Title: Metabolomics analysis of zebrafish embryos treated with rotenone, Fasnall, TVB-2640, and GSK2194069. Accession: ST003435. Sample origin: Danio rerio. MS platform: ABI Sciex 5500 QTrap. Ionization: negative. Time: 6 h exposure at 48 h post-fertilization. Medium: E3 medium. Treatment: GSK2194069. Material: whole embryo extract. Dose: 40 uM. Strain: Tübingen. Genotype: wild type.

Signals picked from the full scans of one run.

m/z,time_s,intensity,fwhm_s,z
227.202,49,1.3e3,17,-
78.960,71,1.2e2,30,-
255.230,81,2.2e5,19,-
269.249,81,7.2e4,13,-
253.217,81,2.5e4,16,-
227.202,86,7.5e4,15,-
78.960,86,1.2e2,30,-
143.108,87,1.1e5,13,-
88.052,97,3.7e3,14,-
44.998,165,9.4e5,121,-
73.030,169,1.8e5,8,-
88.052,169,2.9e4,8,-
78.960,169,3.5e2,8,-
87.009,173,4.2e5,12,-
71.014,173,4.3e3,12,-
62.033,192,1.4e6,21,-
71.014,202,4.2e2,12,-
147.045,224,1.1e6,16,-
78.960,236,3.5e2,14,-
59.015,242,3.6e4,73,-
59.014,246,3.0e5,73,-
78.960,258,6.6e2,6,-
78.960,264,2.4e3,9,-
78.960,268,1.2e3,12,-
78.960,281,2.6e2,7,-
78.960,314,3.5e2,6,-
78.960,319,1.1e3,8,-
78.960,320,1.5e3,8,-
408.011,320,1.0e3,16,-
78.960,322,1.4e3,5,-
78.960,324,1.2e3,5,-
78.960,327,1.6e3,7,-
78.960,330,7.8e2,10,-
120.012,334,3.2e4,7,-
78.960,350,7.0e2,11,-
408.011,350,4.1e2,13,-
120.012,352,8.0e4,7,-
78.960,353,5.9e2,15,-
272.900,355,2.0e4,15,-
99.009,355,1.3e3,14,-
78.960,357,1.9e3,6,-
78.960,361,1.1e3,8,-
102.056,369,1.3e6,14,-
128.035,369,2.5e5,16,-
120.012,369,2.8e4,6,-
79.957,379,9.2e5,14,-
87.009,381,3.7e3,16,-
88.040,389,5.3e5,16,-
115.004,389,1.4e5,16,-
73.033,397,3.5e4,18,-
99.009,397,5.3e3,16,-
78.960,397,2.9e2,18,-
115.004,401,2.3e4,6,-
120.012,415,2.2e4,8,-
120.012,425,2.2e4,10,-
74.007,425,5.6e3,14,-
115.004,429,5.1e5,8,-
115.004,433,9.7e5,10,-
71.014,433,3.0e5,15,-
71.014,435,6.6e4,13,-
79.957,437,2.4e3,14,-
115.004,441,5.7e5,10,-
120.012,443,1.9e4,8,-
78.960,445,4.2e2,12,-
408.011,449,2.8e2,6,-
408.011,466,1.4e2,23,-
71.014,502,4.6e3,24,-
111.009,513,3.6e6,23,-
173.009,513,3.0e5,38,-
87.009,588,1.8e3,16,-
